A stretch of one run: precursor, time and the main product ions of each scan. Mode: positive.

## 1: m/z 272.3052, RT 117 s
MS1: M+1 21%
peak_mz	Rel. Int.
43.055	292
44.050	292
57.072	438
58.066	146
58.979	146
62.064	292
70.067	986
71.090	583
75.026	1000
76.024	292
90.053	292
93.074	292
95.086	292
133.106	292
141.108	292
208.182	292
209.087	292
254.298	438

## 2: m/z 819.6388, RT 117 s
peak_mz	Rel. Int.
139.860	95
158.899	95
159.882	95
161.154	95
184.077	1000
190.817	95
224.876	95
240.247	95
246.197	95
572.992	191
677.564	191
678.571	959
679.563	191
760.508	191
764.579	286
787.611	191
801.603	191
803.714	191

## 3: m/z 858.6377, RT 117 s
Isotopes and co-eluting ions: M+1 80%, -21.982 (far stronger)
peak_mz	Rel. Int.
184.075	262
185.083	81
262.059	27
264.888	27
265.238	27
292.167	54
571.328	54
581.420	54
603.558	54
648.436	54
675.565	54
754.563	54
799.560	81
803.594	54
819.637	108
822.569	54
855.956	54
858.639	1000

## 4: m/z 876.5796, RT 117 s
peak_mz	Rel. Int.
158.009	200
170.118	200
178.828	200
180.176	200
184.073	800
252.957	400
260.256	200
261.941	200
287.318	200
290.133	200
596.261	400
603.572	400
644.687	400
705.293	400
730.544	400
817.534	400
821.590	400
858.606	1000

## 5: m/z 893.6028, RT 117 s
peak_mz	Rel. Int.
135.885	333
184.087	1000
207.801	333
268.231	333
286.240	333
291.360	333
292.263	333
360.348	333
362.330	333
425.417	333
437.105	333
565.488	667
601.516	667
752.599	667
808.618	1000
875.344	667
876.613	1000
876.717	667

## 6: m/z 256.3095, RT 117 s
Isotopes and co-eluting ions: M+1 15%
peak_mz	Rel. Int.
43.056	48
44.050	24
45.035	48
57.072	73
58.064	73
60.082	371
62.025	24
71.090	48
72.046	24
85.103	48
95.088	24
109.100	24
147.090	24
151.128	24
154.070	24
171.088	24
181.787	24
256.310	1000

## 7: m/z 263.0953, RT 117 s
peak_mz	Rel. Int.
42.036	92
48.992	92
86.010	368
97.070	92
100.022	92
110.073	92
118.075	92
130.074	276
131.069	92
132.012	1000
136.070	92
158.091	276
159.096	184
174.043	669
176.059	276
190.074	184
256.315	888
263.093	276

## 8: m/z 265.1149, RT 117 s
peak_mz	Rel. Int.
41.038	150
57.017	75
69.045	150
88.003	75
89.115	75
105.943	75
111.044	75
119.027	75
131.036	75
132.014	75
133.027	75
136.065	300
143.872	75
149.032	75
150.069	75
196.975	374
223.989	1000
251.995	225

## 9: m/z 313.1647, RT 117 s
peak_mz	Rel. Int.
43.053	87
45.070	87
57.057	87
71.087	87
81.068	87
91.057	87
93.053	87
102.016	87
103.027	174
120.081	963
122.014	87
133.056	87
136.062	1000
137.036	87
153.133	87
157.142	87
172.890	87
295.124	174

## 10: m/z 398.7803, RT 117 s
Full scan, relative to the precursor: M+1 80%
peak_mz	Rel. Int.
57.072	500
60.043	500
168.889	500
178.129	500
191.849	500
226.779	500
228.088	500
245.173	500
252.256	500
261.125	428
262.950	428
263.312	428
282.278	500
293.203	1000
296.301	500
300.303	500
321.233	500
334.197	500

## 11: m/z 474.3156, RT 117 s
peak_mz	Rel. Int.
62.083	333
76.911	333
151.053	333
153.170	333
161.093	667
184.068	667
192.138	333
199.036	333
230.130	333
244.135	333
285.249	667
286.133	286
289.133	286
331.096	333
357.223	333
361.122	1000
365.166	333
391.274	333

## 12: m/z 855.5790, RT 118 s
peak_mz	Rel. Int.
136.824	250
155.182	250
161.809	250
184.081	1000
213.065	250
214.069	250
238.753	250
252.949	250
270.032	250
301.152	250
302.221	250
314.122	250
321.268	250
358.350	250
361.133	250
754.555	500
770.548	500
796.527	500

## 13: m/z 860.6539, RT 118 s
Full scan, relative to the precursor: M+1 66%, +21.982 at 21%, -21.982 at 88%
peak_mz	Rel. Int.
62.910	21
104.111	21
184.079	485
186.073	21
220.078	21
262.064	41
297.170	21
315.141	21
505.061	21
558.987	21
582.474	41
603.534	21
651.546	21
740.538	21
754.540	21
816.586	41
855.611	83
860.650	1000

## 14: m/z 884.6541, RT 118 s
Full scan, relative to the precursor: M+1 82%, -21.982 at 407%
peak_mz	Rel. Int.
104.115	16
184.081	287
210.143	16
240.962	16
246.877	16
334.002	32
355.368	16
410.065	16
417.113	16
484.697	16
504.341	16
506.113	32
526.341	16
709.795	16
799.596	32
860.654	153
881.877	32
884.650	1000

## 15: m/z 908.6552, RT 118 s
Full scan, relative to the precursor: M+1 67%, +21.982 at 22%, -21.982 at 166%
peak_mz	Rel. Int.
116.138	49
147.091	49
155.073	49
175.225	49
184.079	275
192.822	49
248.135	49
252.949	49
274.093	49
335.395	49
398.073	49
442.821	49
520.114	49
539.607	49
589.100	49
825.571	98
884.662	500
908.658	1000

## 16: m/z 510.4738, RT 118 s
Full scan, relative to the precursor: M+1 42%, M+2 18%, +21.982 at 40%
peak_mz	Rel. Int.
60.086	28
71.085	28
85.029	245
89.060	28
95.085	28
103.086	28
113.063	28
223.142	28
283.190	42
325.250	28
334.675	28
339.308	28
349.356	28
356.164	28
362.986	28
398.112	28
451.394	42
510.467	1000

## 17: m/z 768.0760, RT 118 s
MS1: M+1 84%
peak_mz	Rel. Int.
184.077	290
339.308	46
340.303	34
341.320	66
625.534	79
626.554	419
627.557	1000
709.499	78
754.559	33

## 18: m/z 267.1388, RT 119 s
peak_mz	Rel. Int.
41.014	150
42.058	150
60.014	150
72.047	150
77.025	150
81.048	600
118.089	450
122.073	1000
123.081	814
124.090	750
136.070	450
137.067	600
145.058	450
150.058	300
151.103	450
209.154	300
237.144	300
238.106	300

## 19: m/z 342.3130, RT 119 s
peak_mz	Rel. Int.
44.049	200
70.973	200
81.049	400
81.922	200
95.059	200
99.060	200
120.970	200
123.062	200
124.092	200
131.034	200
159.827	200
168.101	200
180.852	200
209.154	200
237.157	200
242.301	200
282.285	1000
283.278	400

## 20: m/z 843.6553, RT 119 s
peak_mz	Rel. Int.
45.036	121
45.988	121
104.106	121
184.083	242
262.847	121
288.169	121
330.283	121
342.386	121
405.952	121
419.415	121
474.378	242
561.705	121
603.248	121
623.617	121
644.360	121
701.574	121
702.576	605
843.650	1000

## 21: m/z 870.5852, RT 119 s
peak_mz	Rel. Int.
162.928	172
183.123	172
184.085	516
195.126	172
199.236	172
203.117	344
235.806	172
252.136	172
301.276	172
371.239	172
729.634	991
752.554	344
785.594	344
797.527	344
811.567	344
838.641	344
852.548	344
856.623	1000

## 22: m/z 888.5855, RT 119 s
peak_mz	Rel. Int.
184.077	1000
185.076	47
191.237	47
198.953	47
200.176	47
212.970	47
220.042	47
222.107	47
249.978	47
262.064	47
408.104	47
409.803	47
444.100	47
462.310	47
754.564	95
781.090	95
852.564	95
870.633	95

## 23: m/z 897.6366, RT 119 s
peak_mz	Rel. Int.
67.055	282
165.018	282
184.075	423
200.070	141
210.953	141
211.864	141
214.793	141
235.265	141
241.750	141
251.157	141
254.971	141
262.014	141
267.155	141
343.661	282
357.749	282
388.383	282
879.629	282
888.681	1000

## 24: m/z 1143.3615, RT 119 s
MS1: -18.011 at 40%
peak_mz	Rel. Int.
85.992	1000
86.977	1000
238.918	500
265.724	1000
266.985	500
273.314	500
275.321	500
276.715	500
280.124	500
313.791	1000
384.775	1000
426.946	1000
464.355	1000
491.977	1000
645.480	1000
762.126	1000
770.752	1000
897.673	1000

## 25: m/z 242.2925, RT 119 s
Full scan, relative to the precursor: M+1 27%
peak_mz	Rel. Int.
57.074	1000
79.035	500
85.033	500
109.067	500
110.023	500
128.949	500
130.051	500
139.070	500
174.912	500
219.982	500
223.128	500
223.231	500
223.811	500
224.044	1000
224.255	500
225.895	1000
226.087	1000
226.965	500

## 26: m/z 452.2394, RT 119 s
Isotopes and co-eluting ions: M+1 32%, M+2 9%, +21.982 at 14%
peak_mz	Rel. Int.
104.052	50
120.084	1000
136.062	50
146.065	76
174.064	76
233.177	76
279.175	173
311.271	50

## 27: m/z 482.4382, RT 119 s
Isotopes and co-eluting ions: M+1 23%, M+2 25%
peak_mz	Rel. Int.
60.083	250
63.982	250
73.062	500
76.024	250
85.026	1000
120.084	1000
150.091	250
154.982	250
157.965	250
169.882	250
179.878	250
184.077	250
229.043	250
233.112	250
234.270	250
241.230	250
250.803	250
279.182	500

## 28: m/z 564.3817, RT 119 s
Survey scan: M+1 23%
peak_mz	Rel. Int.
45.032	88
87.046	88
89.062	406
131.074	88
133.090	1000
144.964	44
167.182	44
175.102	44
177.124	221
187.965	88
197.197	44
221.138	133
283.195	88
309.207	88
316.090	88
482.432	88
547.343	250
564.386	88

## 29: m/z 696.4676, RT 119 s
peak_mz	Rel. Int.
56.072	500
62.032	500
89.059	500
125.842	500
133.092	1000
177.118	1000
184.081	1000
218.116	500
221.140	500
236.124	1000
265.174	500
285.864	500
304.176	500
319.339	500
357.018	1000
445.182	1000
547.349	1000
679.436	1000

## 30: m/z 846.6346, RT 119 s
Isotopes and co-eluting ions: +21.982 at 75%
peak_mz	Rel. Int.
172.182	52
184.083	581
185.084	52
185.887	52
186.054	52
190.133	52
198.917	52
222.274	52
225.061	52
234.828	52
257.791	52
415.112	103
700.510	103
705.612	278
787.502	103
791.593	103
829.630	103
846.629	1000

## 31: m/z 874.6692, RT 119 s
peak_mz	Rel. Int.
170.005	200
172.123	200
184.077	1000
230.941	400
287.246	400
539.523	400
575.522	400
599.530	800
696.484	400
705.600	400
733.633	400
754.560	600
790.261	400
815.503	400
819.618	400
846.629	600
846.903	400
856.623	400

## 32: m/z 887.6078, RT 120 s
peak_mz	Rel. Int.
184.079	1000
185.084	112
204.773	37
215.948	37
219.794	75
224.040	37
241.232	37
283.893	75
296.742	37
304.076	37
306.923	37
330.347	37
335.684	37
470.914	75
802.564	75
855.452	75
869.551	75
874.605	75

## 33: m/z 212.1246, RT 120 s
peak_mz	Rel. Int.
45.038	292
67.058	292
76.903	146
77.041	583
77.974	146
80.010	146
81.043	146
92.051	292
94.067	729
97.085	146
101.131	146
108.086	292
108.960	146
110.042	146
117.050	292
119.064	910
125.074	292
195.093	1000

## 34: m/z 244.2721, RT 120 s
peak_mz	Rel. Int.
55.056	598
57.071	238
67.055	357
69.070	592
71.087	217
79.057	256
81.073	587
83.087	1000
93.072	488
95.086	711
97.105	494
107.087	385
111.084	266
121.104	432
124.116	213
130.069	229
163.153	298
180.182	564

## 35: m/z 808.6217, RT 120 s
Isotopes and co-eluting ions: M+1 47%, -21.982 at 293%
peak_mz	Rel. Int.
184.079	391
808.623	1000

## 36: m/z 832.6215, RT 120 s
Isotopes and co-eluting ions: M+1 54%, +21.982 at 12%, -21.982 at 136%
peak_mz	Rel. Int.
184.079	502
808.623	319
832.625	1000

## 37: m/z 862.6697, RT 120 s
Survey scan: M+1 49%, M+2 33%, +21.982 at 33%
peak_mz	Rel. Int.
184.079	395
832.625	83
862.669	1000

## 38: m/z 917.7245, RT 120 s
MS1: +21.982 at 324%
peak_mz	Rel. Int.
184.079	207
862.669	1000
917.726	255

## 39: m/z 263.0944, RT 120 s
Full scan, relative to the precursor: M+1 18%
peak_mz	Rel. Int.
40.067	100
50.912	100
58.996	100
63.037	100
86.006	630
91.105	100
92.982	100
100.028	200
105.006	100
118.066	200
130.071	401
132.017	1000
144.083	200
158.089	401
159.098	200
174.047	501
176.059	200
192.040	200

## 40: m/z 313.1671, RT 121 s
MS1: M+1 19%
peak_mz	Rel. Int.
41.062	70
48.972	70
49.078	70
59.047	70
70.955	70
75.029	70
85.070	70
86.009	70
91.060	70
103.020	70
106.898	70
118.949	70
120.087	1000
122.129	70
123.076	70
132.095	70
136.065	394
174.040	140

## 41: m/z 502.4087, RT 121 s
peak_mz	Rel. Int.
66.052	400
85.029	400
91.058	200
95.084	200
99.025	200
120.087	400
136.070	200
144.115	200
188.999	200
191.153	200
195.006	400
204.128	200
257.732	200
259.971	200
277.281	200
313.283	400
332.922	200
502.409	1000

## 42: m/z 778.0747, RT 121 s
peak_mz	Rel. Int.
41.943	56
184.079	1000
186.083	56
361.275	56
637.550	112
684.365	56
719.515	56
776.142	56
778.081	56

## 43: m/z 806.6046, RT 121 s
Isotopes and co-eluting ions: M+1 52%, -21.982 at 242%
peak_mz	Rel. Int.
184.079	518
806.602	1000

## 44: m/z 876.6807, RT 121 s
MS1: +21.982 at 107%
peak_mz	Rel. Int.
184.079	177
747.512	31
806.602	1000
876.693	96

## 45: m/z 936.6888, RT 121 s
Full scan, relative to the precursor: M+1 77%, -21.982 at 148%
peak_mz	Rel. Int.
86.122	24
184.076	239
192.198	24
290.251	12
297.902	12
301.179	12
303.716	24
313.273	24
339.298	36
393.388	24
733.576	36
755.595	24
856.221	24
876.639	36
877.597	36
931.014	24
933.799	36
936.679	1000

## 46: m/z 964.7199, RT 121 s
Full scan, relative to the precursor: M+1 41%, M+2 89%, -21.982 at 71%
peak_mz	Rel. Int.
184.081	191
232.754	95
238.160	95
244.863	95
256.074	95
310.947	95
313.281	95
313.977	95
314.234	95
317.656	95
425.133	191
499.195	191
504.509	191
605.574	191
864.403	191
934.426	191
936.683	1000
964.727	700

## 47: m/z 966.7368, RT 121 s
peak_mz	Rel. Int.
181.185	333
184.081	1000
187.926	333
191.025	333
217.115	333
220.869	333
223.132	333
232.951	333
273.942	333
274.235	333
301.247	333
319.688	333
346.021	667
378.797	667
409.792	667
560.297	667
821.397	667
964.657	667

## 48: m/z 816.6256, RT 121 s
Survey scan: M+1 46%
peak_mz	Rel. Int.
86.098	25
184.081	543
185.084	50
223.139	25
230.250	38
385.191	25
417.975	25
550.365	25
590.681	25
592.845	25
607.370	25
675.555	75
752.107	25
757.532	38
798.568	25
816.623	1000

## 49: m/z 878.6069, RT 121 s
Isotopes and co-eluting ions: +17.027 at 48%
peak_mz	Rel. Int.
184.079	331
185.087	32
623.533	42
737.567	32
754.579	42
780.592	42
836.652	1000
845.611	42
878.596	274

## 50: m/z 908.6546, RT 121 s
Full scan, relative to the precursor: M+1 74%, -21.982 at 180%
peak_mz	Rel. Int.
125.002	12
184.077	295
853.620	12
878.604	12
890.668	12
905.844	12
908.667	1000

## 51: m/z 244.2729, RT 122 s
peak_mz	Rel. Int.
43.055	247
55.055	415
57.073	378
67.056	558
69.071	870
71.088	247
79.057	276
81.074	744
83.087	1000
93.069	490
95.088	825
97.103	609
100.080	247
107.090	341
121.104	679
130.069	399
163.153	473
180.182	545

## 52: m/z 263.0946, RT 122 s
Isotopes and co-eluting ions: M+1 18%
peak_mz	Rel. Int.
55.054	76
58.994	76
79.056	76
83.089	76
86.009	478
86.989	76
97.064	76
100.019	114
107.089	76
117.062	76
130.069	152
132.014	1000
144.083	76
158.086	191
173.134	76
174.045	680
176.061	76
263.098	114

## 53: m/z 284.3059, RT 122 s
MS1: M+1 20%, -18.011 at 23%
peak_mz	Rel. Int.
45.032	294
57.071	441
69.073	147
70.061	147
83.091	294
95.089	294
97.110	294
113.048	147
115.059	147
132.014	294
136.064	1000
152.999	147
155.091	147
161.040	294
169.063	147
197.064	294
211.086	294
266.299	587

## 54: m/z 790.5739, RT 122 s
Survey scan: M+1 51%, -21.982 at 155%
peak_mz	Rel. Int.
184.081	383
649.547	1000

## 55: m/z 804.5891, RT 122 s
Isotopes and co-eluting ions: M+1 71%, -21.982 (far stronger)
peak_mz	Rel. Int.
184.079	579
649.554	243
663.573	24
745.508	40
790.617	122
802.058	24
804.584	1000

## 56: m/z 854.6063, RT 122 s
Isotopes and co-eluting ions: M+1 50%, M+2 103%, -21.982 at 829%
peak_mz	Rel. Int.
122.152	15
166.074	15
184.081	306
185.080	30
269.762	15
283.751	15
289.007	15
307.958	15
342.126	15
346.661	15
411.452	15
671.550	30
677.580	61
795.524	76
818.641	179
836.591	30
837.588	30
854.601	1000

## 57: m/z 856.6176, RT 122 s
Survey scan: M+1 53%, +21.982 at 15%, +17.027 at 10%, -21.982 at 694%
peak_mz	Rel. Int.
184.079	493
601.848	24
713.605	24
755.545	35
795.516	24
797.531	47
854.605	177
856.624	1000

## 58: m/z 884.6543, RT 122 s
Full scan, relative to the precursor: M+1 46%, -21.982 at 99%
peak_mz	Rel. Int.
184.079	304
856.632	38
884.655	1000

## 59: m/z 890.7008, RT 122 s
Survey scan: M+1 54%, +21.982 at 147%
peak_mz	Rel. Int.
184.079	354
884.659	717
890.701	1000

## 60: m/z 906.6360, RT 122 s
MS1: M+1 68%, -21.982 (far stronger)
peak_mz	Rel. Int.
45.966	33
53.011	33
184.076	132
215.016	33
307.132	33
321.059	33
321.785	33
325.829	33
331.183	33
354.961	33
377.422	33
378.770	33
429.439	33
433.169	33
464.783	33
597.161	66
847.582	99
890.693	1000

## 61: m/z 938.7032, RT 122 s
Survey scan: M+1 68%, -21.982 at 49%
peak_mz	Rel. Int.
96.065	36
165.182	36
184.077	178
192.060	36
202.815	36
203.986	36
262.055	71
293.995	36
492.292	36
543.565	36
645.456	36
646.266	36
682.796	36
719.511	36
726.506	36
732.191	36
906.647	177
938.693	1000

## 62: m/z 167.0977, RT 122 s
peak_mz	Rel. Int.
54.035	46
67.055	63
80.054	33
81.046	1000
94.068	166
122.064	180
139.103	64
150.060	109

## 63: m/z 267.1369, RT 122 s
peak_mz	Rel. Int.
54.039	104
59.062	104
67.055	104
81.048	1000
83.049	208
84.006	104
98.990	208
122.076	760
123.081	978
124.090	933
136.069	520
137.069	520
139.105	208
150.060	312
151.098	312
167.099	208
209.156	208
239.163	208

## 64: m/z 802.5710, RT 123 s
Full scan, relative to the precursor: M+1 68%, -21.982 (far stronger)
peak_mz	Rel. Int.
184.079	732
185.080	88
186.087	29
201.945	29
203.940	29
263.785	29
294.755	29
310.771	29
324.678	29
338.279	29
385.401	29
526.348	59
653.575	158
743.494	147
759.475	59
784.602	59
794.589	532
802.568	1000

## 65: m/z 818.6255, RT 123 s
peak_mz	Rel. Int.
86.098	52
184.081	778
185.076	52
284.995	35
677.576	218
754.552	35
759.498	52
802.588	115
818.621	1000

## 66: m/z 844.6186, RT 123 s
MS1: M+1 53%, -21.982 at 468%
peak_mz	Rel. Int.
103.131	61
184.079	780
266.109	61
303.177	61
313.283	61
315.219	61
323.866	61
380.103	61
384.847	61
424.224	61
425.803	61
679.571	346
702.602	122
703.594	564
785.484	122
796.611	122
820.632	1000
844.610	703

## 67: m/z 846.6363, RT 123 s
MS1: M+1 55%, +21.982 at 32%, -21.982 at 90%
peak_mz	Rel. Int.
184.077	600
288.835	35
550.936	35
663.507	35
703.608	35
705.612	88
785.453	35
787.510	53
828.599	35
829.578	35
844.569	70
846.637	1000

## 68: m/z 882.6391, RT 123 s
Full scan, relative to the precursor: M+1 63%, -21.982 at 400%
peak_mz	Rel. Int.
86.101	28
101.121	14
137.941	14
174.018	14
184.079	458
185.080	14
246.939	14
285.226	14
297.323	14
313.258	14
400.120	14
470.667	14
486.047	14
523.476	14
781.570	28
846.617	139
864.610	28
882.633	1000

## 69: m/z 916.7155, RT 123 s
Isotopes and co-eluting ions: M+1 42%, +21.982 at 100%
peak_mz	Rel. Int.
41.032	59
158.112	59
164.938	59
184.079	390
185.082	59
196.962	59
200.228	59
239.783	117
240.748	59
249.308	59
374.955	59
393.140	59
396.180	59
422.651	59
641.534	117
882.633	611
898.073	117
916.713	1000

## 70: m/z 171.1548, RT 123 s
peak_mz	Rel. Int.
43.020	47
53.986	47
55.055	135
56.050	47
58.067	1000
59.050	70
67.056	47
68.050	47
69.070	47
72.045	94
73.066	47
79.058	94
80.054	94
81.060	47
82.071	70
83.088	47
117.057	70
122.098	70

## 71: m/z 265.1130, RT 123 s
peak_mz	Rel. Int.
54.037	153
60.076	77
71.055	77
73.035	77
88.004	77
93.058	77
95.048	77
102.060	77
109.004	77
109.996	77
132.085	153
134.014	230
136.070	1000
176.042	230
177.071	230
196.976	471
223.985	916
251.986	153

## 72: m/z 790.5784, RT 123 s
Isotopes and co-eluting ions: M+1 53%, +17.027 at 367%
peak_mz	Rel. Int.
184.081	223
649.547	1000

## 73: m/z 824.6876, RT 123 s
peak_mz	Rel. Int.
184.081	1000
185.087	52
186.083	52
262.064	39
649.547	648
683.644	52
765.521	94
790.601	124
806.618	39

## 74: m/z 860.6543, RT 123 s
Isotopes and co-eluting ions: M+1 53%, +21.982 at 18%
peak_mz	Rel. Int.
184.079	292
824.639	18
860.655	1000

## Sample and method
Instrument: ABI Sciex 6600 TripleTOF
Run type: pooled QC
Sample: treatment: quality control; material: Breast cancer cells; sample source: MCF-7 cell
Project: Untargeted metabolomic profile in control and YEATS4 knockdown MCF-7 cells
